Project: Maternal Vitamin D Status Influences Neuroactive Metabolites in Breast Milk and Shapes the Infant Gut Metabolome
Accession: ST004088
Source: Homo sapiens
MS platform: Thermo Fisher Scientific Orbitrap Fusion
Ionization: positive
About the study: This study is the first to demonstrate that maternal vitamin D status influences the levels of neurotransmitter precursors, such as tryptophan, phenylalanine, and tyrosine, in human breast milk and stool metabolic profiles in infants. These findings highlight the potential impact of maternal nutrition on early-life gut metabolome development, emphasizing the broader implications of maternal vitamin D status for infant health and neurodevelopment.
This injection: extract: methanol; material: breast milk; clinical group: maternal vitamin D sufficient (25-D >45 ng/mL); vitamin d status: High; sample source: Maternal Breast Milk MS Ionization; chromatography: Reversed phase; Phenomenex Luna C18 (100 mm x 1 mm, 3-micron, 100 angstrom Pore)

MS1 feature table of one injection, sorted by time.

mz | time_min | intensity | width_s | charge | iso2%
371.3637 | 0.10 | 2.0e4 | 6 | - | -
434.3000 | 0.16 | 1.2e4 | 2 | - | -
187.9593 | 0.16 | 1.2e4 | 4 | - | -
371.3408 | 0.18 | 2.8e4 | 15 | - | -
371.2596 | 0.24 | 1.8e4 | 3 | - | -
371.3484 | 0.27 | 2.1e4 | 9 | - | -
371.3551 | 0.28 | 1.4e4 | 3 | - | -
371.3622 | 0.32 | 2.0e4 | 3 | - | -
372.3320 | 0.35 | 2.0e4 | 9 | - | -
371.2875 | 0.36 | 1.9e4 | 9 | - | -
371.3655 | 0.36 | 3.0e4 | 3 | - | -
371.4033 | 0.36 | 1.8e4 | 8 | - | -
434.3007 | 0.36 | 1.2e4 | 5 | - | -
372.3031 | 0.40 | 3.4e4 | 8 | - | -
369.3191 | 0.46 | 1.2e4 | 8 | - | -
372.3035 | 0.47 | 2.9e4 | 4 | - | -
371.3621 | 0.51 | 2.0e4 | 6 | - | -
371.2727 | 0.52 | 1.4e4 | 8 | - | -
372.3009 | 0.54 | 2.1e4 | 9 | - | -
371.2891 | 0.58 | 2.5e4 | 3 | - | -
371.3695 | 0.58 | 1.8e4 | 5 | - | -
371.2637 | 0.61 | 2.5e4 | 3 | - | -
372.3324 | 0.64 | 1.6e4 | 5 | - | -
434.3004 | 0.64 | 1.2e4 | 20 | - | -
372.3036 | 0.70 | 2.9e4 | 7 | - | -
371.2781 | 0.71 | 1.2e4 | 16 | - | -
371.3535 | 0.72 | 1.4e4 | 16 | - | -
371.2628 | 0.72 | 2.8e4 | 10 | - | -
372.3321 | 0.72 | 1.8e4 | 7 | - | -
371.3641 | 0.73 | 3.4e4 | 8 | - | -
369.3192 | 0.75 | 1.2e4 | 11 | - | -
371.2264 | 0.76 | 1.9e4 | 5 | - | -
434.3013 | 0.77 | 1.3e4 | 5 | - | -
371.2310 | 0.81 | 1.8e4 | 7 | - | -
371.2929 | 0.88 | 3.0e4 | 16 | - | -
371.4007 | 0.89 | 2.2e4 | 34 | - | -
371.4050 | 0.96 | 1.2e4 | 3 | - | -
371.2645 | 0.98 | 2.4e4 | 15 | - | -
100.5101 | 1.04 | 2.5e4 | 7 | - | -
156.9907 | 1.04 | 2.5e4 | 9 | - | -
111.0203 | 1.04 | 2.2e4 | 9 | - | -
141.9833 | 1.05 | 4.8e4 | 8 | - | -
133.9747 | 1.05 | 1.9e4 | 9 | - | -
356.1366 | 1.05 | 1.6e4 | 9 | - | -
118.9674 | 1.06 | 4.9e4 | 9 | - | -
371.2282 | 1.06 | 2.1e4 | 17 | - | -
188.9786 | 1.06 | 1.8e4 | 8 | - | -
117.9798 | 1.06 | 1.7e4 | 8 | - | -
158.9861 | 1.06 | 1.2e4 | 7 | - | -
161.9696 | 1.06 | 9.2e4 | 8 | - | -
143.9590 | 1.06 | 6.7e4 | 8 | - | -
140.9957 | 1.06 | 4.7e4 | 8 | - | -
145.9544 | 1.06 | 2.4e4 | 9 | - | -
228.9753 | 1.06 | 2.0e4 | 8 | - | -
255.1478 | 1.06 | 1.6e4 | 11 | - | -
169.0519 | 1.06 | 1.2e4 | 7 | - | -
117.9596 | 1.07 | 5.5e4 | 8 | - | -
371.3452 | 1.07 | 1.9e4 | 11 | - | -
142.9912 | 1.07 | 1.9e4 | 8 | - | -
163.9650 | 1.08 | 3.3e4 | 8 | - | -
371.2568 | 1.10 | 1.4e4 | 7 | - | -
371.2889 | 1.12 | 1.4e4 | 4 | - | -
369.3184 | 1.13 | 1.9e4 | 4 | - | -
371.2839 | 1.13 | 1.7e4 | 13 | - | -
372.3010 | 1.16 | 2.2e4 | 11 | - | -
372.2986 | 1.16 | 1.9e4 | 11 | - | -
427.3609 | 1.16 | 1.6e4 | 46 | - | -
371.3648 | 1.19 | 3.3e4 | 6 | - | -
371.4020 | 1.21 | 1.9e4 | 16 | - | -
372.3324 | 1.24 | 2.2e4 | 5 | - | -
146.9375 | 1.25 | 1.2e4 | 34 | - | -
371.2660 | 1.27 | 2.1e4 | 9 | - | -
238.1727 | 1.29 | 5.0e4 | 10 | - | -
255.9389 | 1.29 | 3.7e4 | 9 | - | -
440.2926 | 1.29 | 2.0e4 | 11 | - | -
146.0298 | 1.29 | 7.8e4 | 11 | - | -
455.2675 | 1.29 | 3.8e4 | 10 | 1 | -
338.1638 | 1.29 | 3.6e4 | 9 | - | -
139.0179 | 1.29 | 2.3e4 | 9 | - | -
210.0611 | 1.29 | 2.0e4 | 10 | - | -
232.9229 | 1.29 | 1.5e4 | 12 | - | -
226.1498 | 1.29 | 1.3e4 | 6 | - | -
161.0295 | 1.29 | 1.2e4 | 7 | - | -
195.0251 | 1.30 | 2.5e4 | 11 | - | -
148.0274 | 1.30 | 1.5e4 | 10 | - | -
246.1614 | 1.31 | 5.7e4 | 9 | - | -
238.6742 | 1.31 | 1.7e4 | 10 | - | -
152.0360 | 1.32 | 1.0e5 | 10 | 1 | -
439.2899 | 1.32 | 6.8e4 | 10 | - | -
322.1862 | 1.32 | 5.0e4 | 10 | - | -
225.6482 | 1.32 | 4.1e4 | 9 | - | -
129.9792 | 1.32 | 1.9e4 | 11 | - | -
371.3006 | 1.32 | 1.1e5 | 10 | 1 | -
148.9758 | 1.32 | 1.0e5 | 11 | - | -
120.9809 | 1.32 | 9.7e4 | 11 | - | -
241.9996 | 1.32 | 8.3e4 | 7 | 1 | 25
111.0096 | 1.32 | 6.1e4 | 10 | - | -
218.9836 | 1.32 | 4.8e4 | 8 | 1 | 30
101.0253 | 1.32 | 4.4e4 | 9 | - | -
223.9890 | 1.32 | 4.4e4 | 8 | 1 | 32
124.0412 | 1.32 | 3.7e4 | 9 | - | -
116.0020 | 1.32 | 3.7e4 | 9 | - | -
174.0247 | 1.32 | 3.7e4 | 10 | - | -
141.0509 | 1.32 | 3.2e4 | 10 | - | -
265.0155 | 1.32 | 2.8e4 | 7 | - | -
257.9771 | 1.32 | 2.2e4 | 10 | - | -
371.3455 | 1.32 | 1.9e4 | 54 | - | -
169.0458 | 1.32 | 1.7e4 | 11 | - | -
114.9877 | 1.32 | 1.7e4 | 8 | - | -
371.2816 | 1.32 | 1.6e4 | 4 | - | -
182.1101 | 1.32 | 1.5e4 | 10 | - | -
147.0306 | 1.32 | 1.5e4 | 7 | - | -
249.9257 | 1.32 | 1.2e4 | 8 | - | -
162.0074 | 1.32 | 1.2e4 | 11 | - | -
171.9917 | 1.33 | 9.4e4 | 10 | - | -
118.0350 | 1.33 | 4.2e4 | 10 | - | -
272.9416 | 1.33 | 1.9e4 | 10 | - | -
187.9866 | 1.33 | 1.7e4 | 10 | - | -
371.2266 | 1.33 | 1.6e4 | 10 | - | -
246.6631 | 1.33 | 1.5e4 | 11 | - | -
215.9815 | 1.33 | 1.2e4 | 9 | - | -
218.9482 | 1.33 | 1.2e4 | 8 | - | -
239.9665 | 1.34 | 8.1e4 | 9 | 1 | 18
172.0091 | 1.34 | 2.1e4 | 10 | - | -
211.0026 | 1.34 | 1.6e4 | 10 | - | -
372.1005 | 1.34 | 1.3e4 | 11 | - | -
130.9652 | 1.35 | 3.3e4 | 11 | - | -
234.9611 | 1.35 | 1.2e4 | 9 | - | -
216.9506 | 1.36 | 7.4e4 | 10 | - | -
271.9164 | 1.36 | 2.1e4 | 13 | - | -
248.9005 | 1.36 | 1.7e4 | 11 | - | -
214.9176 | 1.37 | 2.0e4 | 9 | - | -
369.3189 | 1.37 | 1.8e4 | 12 | - | -
371.2927 | 1.38 | 3.2e4 | 5 | - | -
255.9441 | 1.38 | 3.0e4 | 10 | - | -
157.0849 | 1.38 | 1.3e4 | 5 | - | -
232.9281 | 1.39 | 3.5e4 | 10 | - | -
371.2282 | 1.39 | 1.7e4 | 9 | - | -
266.9274 | 1.41 | 2.0e4 | 7 | - | -
233.0785 | 1.42 | 4.3e4 | 12 | - | -
320.8658 | 1.42 | 3.5e4 | 6 | - | -
282.9010 | 1.42 | 1.6e4 | 6 | - | -
306.8900 | 1.42 | 1.6e4 | 8 | - | -
351.0994 | 1.42 | 1.5e4 | 11 | - | -
388.8541 | 1.42 | 1.5e4 | 2 | - | -
220.9345 | 1.43 | 2.8e4 | 8 | - | -
372.8793 | 1.43 | 2.2e4 | 6 | - | -
364.9643 | 1.43 | 2.1e4 | 13 | - | -
152.9471 | 1.43 | 1.8e4 | 8 | - | -
309.1655 | 1.43 | 1.2e4 | 16 | - | -
456.8415 | 1.44 | 2.4e4 | 7 | - | -
189.0524 | 1.44 | 2.3e4 | 13 | - | -
540.8035 | 1.44 | 2.1e4 | 4 | - | -
404.8303 | 1.44 | 2.0e4 | 8 | - | -
350.8886 | 1.44 | 1.8e4 | 7 | - | -
608.7900 | 1.44 | 1.8e4 | 6 | - | -
290.8471 | 1.44 | 8.3e4 | 7 | - | -
320.8699 | 1.44 | 4.9e4 | 7 | - | -
304.8921 | 1.44 | 4.8e4 | 6 | 1 | -
288.9183 | 1.44 | 4.8e4 | 6 | - | -
410.8477 | 1.44 | 4.7e4 | 7 | - | -
426.8216 | 1.44 | 4.4e4 | 7 | - | -
342.8607 | 1.44 | 4.3e4 | 8 | - | -
130.0863 | 1.44 | 3.9e4 | 22 | - | -
336.8433 | 1.44 | 3.9e4 | 8 | - | -
494.8088 | 1.44 | 3.7e4 | 7 | - | -
510.7828 | 1.44 | 2.8e4 | 7 | - | -
472.8167 | 1.44 | 2.7e4 | 6 | - | -
188.8963 | 1.44 | 2.6e4 | 8 | - | -
252.8823 | 1.44 | 2.5e4 | 6 | - | -
465.3334 | 1.44 | 2.3e4 | 10 | - | -
440.8669 | 1.44 | 2.3e4 | 4 | - | -
413.2659 | 1.44 | 2.2e4 | 10 | - | -
442.7954 | 1.44 | 2.1e4 | 7 | - | -
174.9380 | 1.44 | 1.9e4 | 8 | - | -
226.9515 | 1.44 | 1.8e4 | 8 | - | -
488.7911 | 1.44 | 1.7e4 | 7 | - | -
524.8291 | 1.44 | 1.6e4 | 8 | - | -
624.7646 | 1.44 | 1.6e4 | 6 | - | -
462.8609 | 1.44 | 1.4e4 | 7 | - | -
630.7828 | 1.44 | 1.4e4 | 7 | - | -
646.7569 | 1.44 | 1.4e4 | 8 | - | -
281.1723 | 1.44 | 1.4e4 | 9 | - | -
592.8159 | 1.44 | 1.3e4 | 4 | - | -
344.8588 | 1.44 | 1.3e4 | 8 | - | -
238.9026 | 1.44 | 1.2e4 | 8 | - | -
526.7569 | 1.44 | 1.2e4 | 5 | - | -
206.8859 | 1.45 | 6.2e4 | 8 | - | -
147.1128 | 1.45 | 5.3e4 | 15 | - | -
276.8713 | 1.45 | 4.2e4 | 7 | - | -
358.8347 | 1.45 | 4.1e4 | 7 | - | -
236.9048 | 1.45 | 3.9e4 | 7 | - | -
304.8960 | 1.45 | 3.8e4 | 6 | - | -
345.1677 | 1.45 | 3.7e4 | 10 | - | -
292.8453 | 1.45 | 2.9e4 | 7 | - | -
388.8564 | 1.45 | 2.3e4 | 6 | - | -
201.0888 | 1.45 | 2.3e4 | 12 | - | -
260.8974 | 1.45 | 2.2e4 | 7 | - | -
394.8739 | 1.45 | 2.2e4 | 8 | - | -
356.9058 | 1.45 | 1.9e4 | 8 | - | -
578.7699 | 1.45 | 1.8e4 | 7 | - | -
562.7959 | 1.45 | 1.7e4 | 7 | - | -
236.9084 | 1.45 | 1.6e4 | 7 | - | -
434.8497 | 1.45 | 1.4e4 | 6 | - | -
338.8419 | 1.45 | 1.3e4 | 5 | - | -
428.8200 | 1.45 | 1.2e4 | 7 | - | -
190.9119 | 1.46 | 9.9e4 | 7 | - | -
242.9254 | 1.46 | 8.3e4 | 7 | - | -
156.0768 | 1.46 | 6.7e4 | 17 | - | -
105.1104 | 1.46 | 3.9e4 | 10 | - | -
478.8350 | 1.46 | 2.9e4 | 7 | - | -
124.9227 | 1.46 | 2.7e4 | 8 | - | -
297.1462 | 1.46 | 2.6e4 | 11 | - | -
208.8840 | 1.46 | 1.9e4 | 5 | - | -
204.9570 | 1.46 | 1.8e4 | 8 | - | -
317.1149 | 1.46 | 1.7e4 | 10 | - | -
322.8639 | 1.46 | 1.6e4 | 8 | - | -
192.9101 | 1.46 | 1.5e4 | 8 | - | -
556.7778 | 1.46 | 1.5e4 | 5 | - | -
220.9309 | 1.46 | 1.4e4 | 6 | - | -
352.8160 | 1.46 | 1.4e4 | 8 | - | -
360.8326 | 1.46 | 1.2e4 | 3 | - | -
371.3004 | 1.47 | 7.5e4 | 5 | - | -
366.9611 | 1.47 | 2.4e4 | 9 | - | -
204.8702 | 1.47 | 1.5e4 | 8 | - | -
429.2397 | 1.48 | 4.0e4 | 12 | - | -
170.0924 | 1.48 | 3.6e4 | 17 | - | -
326.8867 | 1.48 | 3.4e4 | 7 | - | -
342.1395 | 1.48 | 2.2e4 | 18 | - | -
329.1938 | 1.48 | 2.1e4 | 12 | - | -
166.9144 | 1.49 | 1.3e4 | 10 | - | -
172.9224 | 1.50 | 1.3e4 | 9 | - | -
157.0855 | 1.51 | 1.5e4 | 3 | - | -
195.1016 | 1.51 | 1.3e4 | 9 | - | -
200.0684 | 1.52 | 9.2e4 | 9 | - | -
184.0944 | 1.52 | 3.3e4 | 9 | - | -
152.0221 | 1.52 | 1.8e4 | 9 | - | -
202.0665 | 1.53 | 1.7e4 | 8 | - | -
146.1176 | 1.55 | 1.9e4 | 11 | - | -
371.3487 | 1.55 | 1.5e4 | 17 | - | -
371.3007 | 1.56 | 1.0e5 | 13 | 1 | -
380.2546 | 1.56 | 1.9e4 | 66 | - | -
175.0713 | 1.57 | 1.7e4 | 13 | - | -
111.9684 | 1.57 | 1.3e4 | 8 | - | -
162.1165 | 1.58 | 1.5e4 | 4 | - | -
371.2660 | 1.60 | 2.0e4 | 5 | - | -
373.0983 | 1.60 | 1.2e4 | 6 | - | -
511.6731 | 1.60 | 4.9e4 | 4 | 2 | -
519.6619 | 1.60 | 4.4e4 | 4 | 2 | -
449.0662 | 1.60 | 2.9e4 | 3 | - | -
203.0526 | 1.60 | 2.4e4 | 5 | - | -
371.3671 | 1.60 | 1.8e4 | 4 | - | -
465.0404 | 1.60 | 1.3e4 | 3 | - | -
427.0755 | 1.61 | 3.6e4 | 3 | - | -
280.9953 | 1.61 | 1.8e4 | 3 | - | -
106.0500 | 1.61 | 1.4e4 | 10 | - | -
146.9375 | 1.61 | 1.2e4 | 8 | - | -
203.5634 | 1.62 | 9.8e4 | 6 | - | -
411.0979 | 1.62 | 5.9e4 | 4 | - | -
527.6480 | 1.62 | 4.8e4 | 5 | 2 | -
528.6492 | 1.62 | 2.5e4 | 5 | - | -
273.0817 | 1.62 | 2.3e4 | 6 | - | -
273.1848 | 1.62 | 1.4e4 | 5 | - | -
511.1625 | 1.62 | 1.4e4 | 6 | - | -
372.1005 | 1.62 | 1.2e4 | 15 | - | -
442.0399 | 1.63 | 9.0e4 | 8 | - | -
200.0442 | 1.63 | 8.0e4 | 5 | 2 | -
183.0501 | 1.63 | 7.9e4 | 5 | - | -
174.0448 | 1.63 | 5.7e4 | 5 | - | -
192.0554 | 1.63 | 3.9e4 | 6 | - | -
396.0346 | 1.63 | 3.8e4 | 7 | - | -
194.5581 | 1.63 | 2.1e4 | 5 | - | -
487.0374 | 1.63 | 2.1e4 | 3 | - | -
212.0538 | 1.63 | 2.1e4 | 7 | - | -
372.3035 | 1.63 | 2.0e4 | 4 | - | -
425.0687 | 1.63 | 1.2e4 | 6 | - | -
123.0553 | 1.63 | 1.2e4 | 24 | - | -
191.0389 | 1.64 | 9.8e4 | 6 | 2 | -
182.0336 | 1.64 | 4.5e4 | 5 | - | -
355.1068 | 1.64 | 3.5e4 | 6 | 2 | -
219.5383 | 1.64 | 3.4e4 | 8 | - | -
190.0198 | 1.64 | 3.4e4 | 8 | - | -
281.0705 | 1.64 | 2.7e4 | 4 | - | -
204.5621 | 1.64 | 2.1e4 | 4 | - | -
363.0898 | 1.64 | 1.9e4 | 5 | - | -
371.2607 | 1.64 | 1.6e4 | 12 | - | -
220.5385 | 1.65 | 5.8e4 | 8 | - | -
369.0855 | 1.65 | 4.9e4 | 6 | - | -
206.0553 | 1.65 | 4.8e4 | 6 | - | -
379.0634 | 1.65 | 2.9e4 | 6 | - | -
367.0815 | 1.65 | 1.9e4 | 9 | - | -
258.0059 | 1.65 | 1.3e4 | 9 | - | -
135.0805 | 1.65 | 1.2e4 | 16 | - | -
198.9688 | 1.65 | 1.2e4 | 7 | - | -
418.1551 | 1.66 | 1.0e5 | 8 | 1 | -
222.0292 | 1.66 | 8.8e4 | 7 | - | -
296.0659 | 1.66 | 6.8e4 | 6 | - | -
102.0551 | 1.66 | 3.6e4 | 11 | - | -
622.2071 | 1.66 | 2.4e4 | 5 | - | -
200.0253 | 1.66 | 2.2e4 | 9 | - | -
289.0567 | 1.66 | 1.8e4 | 5 | - | -
506.0933 | 1.66 | 1.6e4 | 3 | - | -
527.1365 | 1.66 | 1.5e4 | 9 | - | -
441.0525 | 1.66 | 1.4e4 | 4 | - | -
371.5851 | 1.67 | 5.0e4 | 8 | - | -
216.0631 | 1.67 | 4.9e4 | 11 | - | -
558.1782 | 1.67 | 2.8e4 | 10 | - | -
371.3631 | 1.67 | 1.6e4 | 7 | - | -
543.6400 | 1.67 | 1.5e4 | 11 | - | -
404.1760 | 1.67 | 1.4e4 | 9 | - | -
638.1805 | 1.67 | 1.4e4 | 2 | - | -
468.1375 | 1.67 | 8.9e4 | 12 | - | -
120.0655 | 1.67 | 4.1e4 | 9 | - | -
280.0920 | 1.67 | 3.8e4 | 6 | - | -
583.1465 | 1.67 | 2.6e4 | 7 | - | -
460.3627 | 1.67 | 2.6e4 | 12 | 1 | -
540.1427 | 1.67 | 1.7e4 | 16 | - | -
373.0799 | 1.67 | 1.7e4 | 10 | - | -
372.5823 | 1.67 | 1.5e4 | 11 | - | -
129.0659 | 1.67 | 1.5e4 | 15 | - | -
181.0707 | 1.68 | 7.6e4 | 3 | - | -
160.1332 | 1.68 | 6.4e4 | 9 | - | -
147.0764 | 1.68 | 5.1e4 | 10 | - | -
184.0777 | 1.68 | 3.8e4 | 3 | - | -
343.1078 | 1.68 | 2.4e4 | 3 | - | -
534.1571 | 1.68 | 2.1e4 | 6 | - | -
325.0980 | 1.68 | 2.0e4 | 3 | - | -
449.1689 | 1.68 | 1.9e4 | 10 | - | -
163.0638 | 1.68 | 1.9e4 | 3 | - | -
484.1420 | 1.68 | 1.6e4 | 8 | - | -
116.1070 | 1.68 | 1.3e4 | 16 | - | -
489.1922 | 1.69 | 4.3e4 | 7 | - | -
133.0801 | 1.69 | 4.2e4 | 9 | - | -
476.1604 | 1.69 | 3.4e4 | 13 | - | -
450.1270 | 1.69 | 2.2e4 | 9 | - | -
430.1550 | 1.69 | 1.9e4 | 20 | - | -
184.0678 | 1.70 | 4.0e4 | 2 | - | -
246.1084 | 1.70 | 3.7e4 | 11 | - | -
258.1011 | 1.70 | 2.3e4 | 3 | - | -
126.0220 | 1.71 | 6.4e4 | 11 | - | -
376.1445 | 1.71 | 2.0e4 | 25 | - | -
173.5450 | 1.71 | 1.5e4 | 6 | - | -
521.1173 | 1.71 | 1.4e4 | 12 | - | -
176.1030 | 1.71 | 1.4e4 | 7 | - | -
133.0738 | 1.71 | 1.3e4 | 5 | - | -
343.0980 | 1.71 | 1.3e4 | 17 | - | -
269.2111 | 1.71 | 1.2e4 | 4 | - | -
171.0764 | 1.71 | 1.2e4 | 4 | - | -
264.1189 | 1.72 | 1.0e5 | 12 | - | -
369.1028 | 1.72 | 2.6e4 | 19 | - | -
367.1394 | 1.72 | 2.1e4 | 6 | - | -
518.3680 | 1.72 | 2.1e4 | 10 | - | -
163.0557 | 1.72 | 2.1e4 | 3 | - | -
456.1819 | 1.72 | 2.1e4 | 6 | - | -
469.1410 | 1.72 | 1.5e4 | 10 | - | -
185.0703 | 1.73 | 3.1e4 | 9 | - | -
474.1810 | 1.73 | 2.5e4 | 9 | - | -
474.1924 | 1.74 | 5.3e4 | 8 | - | -
165.0643 | 1.74 | 3.9e4 | 26 | - | -
446.1863 | 1.74 | 1.9e4 | 12 | - | -
382.1340 | 1.74 | 1.4e4 | 16 | - | -
372.1004 | 1.74 | 1.3e4 | 5 | - | -
649.2175 | 1.75 | 9.4e4 | 17 | - | -
244.0928 | 1.75 | 4.1e4 | 7 | - | -
586.2080 | 1.75 | 2.7e4 | 9 | - | -
112.0506 | 1.75 | 2.2e4 | 7 | - | -
124.9998 | 1.75 | 1.9e4 | 11 | - | -
113.0234 | 1.75 | 1.7e4 | 21 | - | -
179.0550 | 1.75 | 1.7e4 | 18 | - | -
400.1447 | 1.75 | 1.5e4 | 13 | - | -
447.1164 | 1.75 | 1.2e4 | 5 | - | -
259.1069 | 1.76 | 2.1e4 | 11 | - | -
371.2854 | 1.76 | 1.2e4 | 10 | - | -
265.1223 | 1.76 | 1.2e4 | 10 | - | -
325.1237 | 1.77 | 8.7e4 | 16 | - | -
247.0924 | 1.77 | 2.8e4 | 13 | - | -
229.1434 | 1.77 | 1.5e4 | 23 | - | -
171.3111 | 1.78 | 6.0e4 | 16 | - | -
371.3361 | 1.78 | 5.5e4 | 9 | - | -
416.2124 | 1.78 | 3.4e4 | 18 | - | -
341.1078 | 1.78 | 3.4e4 | 20 | - | -
184.0791 | 1.78 | 3.2e4 | 10 | - | -
184.0802 | 1.78 | 1.8e4 | 9 | - | -
173.5457 | 1.78 | 1.4e4 | 5 | - | -
275.0762 | 1.78 | 1.3e4 | 5 | - | -
362.2401 | 1.78 | 1.3e4 | 6 | - | -
389.1845 | 1.79 | 1.0e5 | 25 | - | -
487.1652 | 1.79 | 6.9e4 | 21 | 1 | -
241.0706 | 1.79 | 4.7e4 | 25 | - | -
117.0546 | 1.79 | 2.2e4 | 29 | - | -
426.1602 | 1.79 | 1.2e4 | 15 | - | -
171.3087 | 1.80 | 8.2e4 | 16 | - | -
374.1290 | 1.80 | 6.3e4 | 20 | - | -
290.0951 | 1.80 | 3.0e4 | 23 | - | -
362.1545 | 1.80 | 1.5e4 | 15 | - | -
319.0785 | 1.80 | 1.2e4 | 8 | - | -
371.4006 | 1.81 | 1.5e4 | 37 | - | -
109.0285 | 1.82 | 7.3e4 | 25 | - | -
384.1497 | 1.83 | 7.6e4 | 18 | - | -
328.1204 | 1.83 | 3.1e4 | 25 | - | -
